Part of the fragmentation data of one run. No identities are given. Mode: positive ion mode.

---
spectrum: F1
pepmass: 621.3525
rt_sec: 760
masses: [621.3503,601.6818,601.3467,467.9040,82.9866,395.9099,592.3505,221.1366,245.1403,210.1113,441.9777,586.3416,133.0915,498.2698]
heights: [999,46,30,17,13,13,13,10,9,9,9,8,7,7]

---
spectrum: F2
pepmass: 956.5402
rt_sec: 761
masses: [956.5409,956.0544,955.7239,956.2786]
heights: [999,15,8,6]

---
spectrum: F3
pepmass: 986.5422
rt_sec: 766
masses: [986.5399,854.0222,976.2067,972.1525,982.4017,879.6329,970.6339,984.4868,964.5162,956.0255,950.0815,955.0635]
heights: [999,20,20,20,20,19,18,18,10,8,7,7]

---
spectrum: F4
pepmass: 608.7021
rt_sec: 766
masses: [608.7022,265.1639,89.0577,133.0821,309.1883,486.2937,419.2566,177.1095,243.1501,463.7866,573.3443,551.3345,287.1638,309.6900,485.2924,580.0073,309.2055,161.1176,529.3239,245.1368,442.2699,87.0414,441.2686,591.3521,517.1120,571.3349,221.1420]
heights: [999,35,22,20,16,16,14,14,14,13,12,11,11,10,9,9,9,9,9,8,8,8,8,7,6,6,6]

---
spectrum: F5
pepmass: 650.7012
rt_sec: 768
masses: [650.7018,630.7092,642.1542,645.3739,188.0975,89.0603,636.3440,168.1074,621.0106,628.4096,641.8187,254.1377,631.0305,534.7825,647.7678,644.0502,397.2445,177.1107,638.0908,576.0020,622.0398]
heights: [999,72,29,27,27,27,23,20,20,19,18,14,14,14,14,14,13,13,11,11,10]

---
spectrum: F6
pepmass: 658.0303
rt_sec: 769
masses: [658.0300,638.3652,638.3929,638.0561,653.2562,648.3811,652.7059,638.7061,579.0196,133.0876,102.0653,232.1316,344.6942,177.1154,262.1245,605.4150]
heights: [999,61,56,32,24,20,19,19,17,16,15,13,12,12,11,11]

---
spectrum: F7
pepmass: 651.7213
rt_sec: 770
masses: [651.7198,89.0583,133.0865,353.2166,243.1498,463.2816,573.3472,609.4034,643.2161,276.1530,221.1402,286.1679,644.8678,623.3683,456.0266,287.1772,177.1135,243.1199,406.2374,102.0665,646.0263,263.1353,459.6591,265.1566,335.1832,646.0500,507.3077,124.0803,602.7048,188.1005,635.9984,631.0291,513.1880,298.1746,219.1188,483.2718]
heights: [999,115,59,48,43,40,34,31,30,29,29,29,29,28,28,26,23,22,22,22,21,20,20,20,20,19,18,18,18,18,18,18,17,16,16,15]

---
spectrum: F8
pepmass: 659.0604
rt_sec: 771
masses: [659.0609,177.1109,265.1667,638.7094,221.1401,89.0588,646.7993,636.7128,636.5676,375.2208,133.0875,232.1271,188.1011,653.3587,465.2585,146.0930,654.0416,657.0410,587.3583,652.6917,339.7212,166.0899,345.8616,535.6602,592.8959]
heights: [999,56,52,41,36,35,35,34,34,34,27,26,26,22,21,20,20,20,20,20,20,20,19,19,19]

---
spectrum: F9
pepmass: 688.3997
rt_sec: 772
masses: [688.4011,232.1289,668.0544,89.0584,685.7236,683.6651,682.7242,683.4688,684.9343,685.9980,685.2089,685.5861,276.1531,668.7260,667.7312,221.1394,685.0203,686.6501,144.0753,596.5917,338.8557,661.4412,387.8719,485.2946]
heights: [999,29,23,18,18,17,16,16,16,16,15,15,15,15,14,14,14,14,12,11,10,10,10,9]

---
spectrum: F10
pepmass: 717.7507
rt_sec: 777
masses: [717.7531,133.0866,697.0627,713.4046,715.2130,713.9938,716.0545,712.4107,712.8990,713.9003,644.6682,697.3970,254.2265,591.7751,211.1208,715.0990,713.3007,353.1946,144.0732,711.7503,711.3826,73.0637,276.1543,702.6953,265.1473,87.0416,715.6126,89.0612,673.1882]
heights: [999,19,15,15,14,14,13,13,12,12,12,12,12,12,12,12,12,12,11,11,10,10,9,8,8,8,7,7,7]

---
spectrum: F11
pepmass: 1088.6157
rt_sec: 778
masses: [1088.6167,1055.4778,1086.0107,1081.4084,992.0441,1078.0918,1010.8484,206.8240,1084.7103]
heights: [999,15,15,15,15,10,6,6,6]

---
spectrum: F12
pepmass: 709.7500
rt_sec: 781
masses: [709.7469,706.4509,688.6591,668.5778,707.6173,616.2147,699.3375,705.2164,688.5388,697.1681,133.0859,586.3240,630.0297,698.4718,704.7271,703.7581,601.4926,427.2500,641.5188,159.1163,706.5398,695.0632,616.3034,284.1379,689.3987,82.0348,593.2731]
heights: [999,93,62,49,47,47,46,46,46,45,40,34,29,28,25,22,22,22,21,21,20,17,15,15,12,12,11]

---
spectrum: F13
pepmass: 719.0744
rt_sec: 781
masses: [719.0750,715.1160,243.1534,710.0331,577.8934,133.0864,684.1044,89.0599,704.3807]
heights: [999,17,13,8,8,7,6,6,6]

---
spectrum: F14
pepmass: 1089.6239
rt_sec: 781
masses: [1089.1228,1089.6235,1090.1224,1089.7368,1089.2925,1088.6139,1088.6913,1089.4502,1089.9414]
heights: [999,621,205,55,46,19,16,8,6]

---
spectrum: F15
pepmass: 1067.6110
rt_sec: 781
masses: [1067.6104,1065.6404]
heights: [999,20]

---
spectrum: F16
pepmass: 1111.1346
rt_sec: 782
masses: [1111.1337,1110.6322,1111.6346,1110.7889,1110.9022,1111.3641,1111.4114,1110.4421,1110.9615,1111.5209]
heights: [999,736,494,25,16,10,8,7,7,5]

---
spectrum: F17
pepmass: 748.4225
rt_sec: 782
masses: [748.4210,746.1503,702.7538,738.7463,727.1744,743.0247]
heights: [999,27,16,15,12,9]

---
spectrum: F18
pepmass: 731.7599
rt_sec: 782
masses: [731.7593,621.7264,726.4643,675.6251,714.0766,729.8588,607.4773,728.3885,726.4165,688.5082,726.0738,711.7756,122.0587,677.1985,637.1206,711.4103,254.1391,521.2892,711.7376]
heights: [999,20,20,19,19,18,18,18,13,12,11,10,8,8,8,7,6,6,6]

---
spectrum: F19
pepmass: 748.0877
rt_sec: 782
masses: [748.0869,744.6436,738.3212,712.1733,719.2867,303.8386,515.7535,638.2514,732.3679,727.7592]
heights: [999,14,13,13,10,9,6,6,5,5]

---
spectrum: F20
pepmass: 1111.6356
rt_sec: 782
masses: [1111.6364,1110.1254,976.8384,1109.9521,1108.2776,1105.0662,994.5711]
heights: [999,19,16,16,16,15,8]

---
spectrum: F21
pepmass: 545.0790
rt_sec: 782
masses: [545.0769,199.1258,265.1669,177.1099,243.1510,155.1008,133.0852,397.2436,221.1407,89.0598,455.9324,353.2136,485.5298,298.1712,190.1207,528.5452,442.2699,499.9755,426.9241,508.5757,485.9543,331.2035,289.7898,540.0635,536.1849,309.1928,232.1238,449.2653,80.0550,540.5515,279.8369,456.2803]
heights: [999,52,43,37,26,23,22,22,22,22,20,19,19,18,18,17,17,16,15,14,14,13,12,11,11,11,11,11,11,10,9,8]

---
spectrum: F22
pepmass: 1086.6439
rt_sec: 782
masses: [1086.6427,1083.8512,988.7615,1081.0170,133.0859,1042.9790]
heights: [999,21,21,8,7,6]

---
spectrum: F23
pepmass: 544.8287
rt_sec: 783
masses: [544.8268,177.1100,221.1391,331.2033,265.1650,89.0593,243.1513,367.8845,539.5667,419.5145,144.0777,199.1227,440.5219,133.0834,277.1731,455.9446,427.2569,368.2073,462.7519,72.9736,276.1612,469.9117,411.9165,519.7787,146.0955,102.0667,463.2769,516.8065,514.9708]
heights: [999,64,46,43,33,32,30,24,22,21,21,19,18,18,17,15,15,14,13,13,12,12,10,10,10,10,10,10,9]

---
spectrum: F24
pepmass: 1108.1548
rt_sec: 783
masses: [1108.1544,1105.4692,1106.5337,89.0599,1099.6233,67.0145,576.5104,1008.7180]
heights: [999,20,20,15,9,8,6,6]

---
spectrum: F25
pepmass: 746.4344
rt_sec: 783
masses: [746.4349,741.1152,744.3375,740.6819,743.7821,742.7318,729.6636,743.5777,735.4747,608.6584,702.3892,737.9462,740.1122,666.9741,724.3820,279.8223,673.5614,728.5742,691.2515,281.0097,265.1579,727.0724,726.7455,221.1327,117.0906,742.8124]
heights: [999,27,22,21,20,20,20,20,19,15,12,11,10,10,10,9,9,8,8,7,7,7,6,6,6,6]

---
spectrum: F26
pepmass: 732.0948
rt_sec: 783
masses: [732.0948,730.2825,729.1304,721.9617,727.2786,721.6516,726.0804,727.4131,191.7704,730.4882,711.7280,133.0872,166.0871,189.1060,694.2523,715.3652,723.2076,628.0950,729.7460,493.2588,666.2652]
heights: [999,22,19,19,19,17,14,12,12,11,10,9,9,7,7,6,6,6,6,6,5]

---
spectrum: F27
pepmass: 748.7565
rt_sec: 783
masses: [748.7567,747.0806,740.7050,674.0258,746.2975,717.7746,559.5629,255.1203]
heights: [999,21,21,21,21,20,18,12]

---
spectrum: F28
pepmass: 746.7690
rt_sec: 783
masses: [746.7684,636.4380,742.2722,90.0619,677.9597,702.0941,353.2014,122.0667,731.3827,662.4330,166.0903,741.4102,233.0649,188.0996,597.2534,133.0861,573.4371,71.0481,591.0060,232.1312,741.0715,733.7049,731.7648]
heights: [999,20,20,20,20,20,18,17,12,11,10,10,10,9,9,9,8,8,8,8,7,7,6]

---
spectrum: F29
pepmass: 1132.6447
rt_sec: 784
masses: [1132.6448,879.7596,1097.7565,1074.6101,995.6732]
heights: [999,14,14,6,6]

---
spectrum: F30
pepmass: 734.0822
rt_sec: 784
masses: [734.0820,731.7682,713.3757,731.2377,725.3766,713.2988,698.4168,633.8293,596.6082,208.1165,732.5590]
heights: [999,20,20,19,19,17,15,10,10,9,9]

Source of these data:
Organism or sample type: Mus musculus
MS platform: 6545 Q-TOF LC/MS
This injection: health: ARDS model; extract: chloroform-methanol-water (1:3:1); treatment: LPS-induced ARDS, no EV; latitude and longitude as deposited: 40.00 N, 83.02 W; material: bronchoalveolar lavage fluid
Study: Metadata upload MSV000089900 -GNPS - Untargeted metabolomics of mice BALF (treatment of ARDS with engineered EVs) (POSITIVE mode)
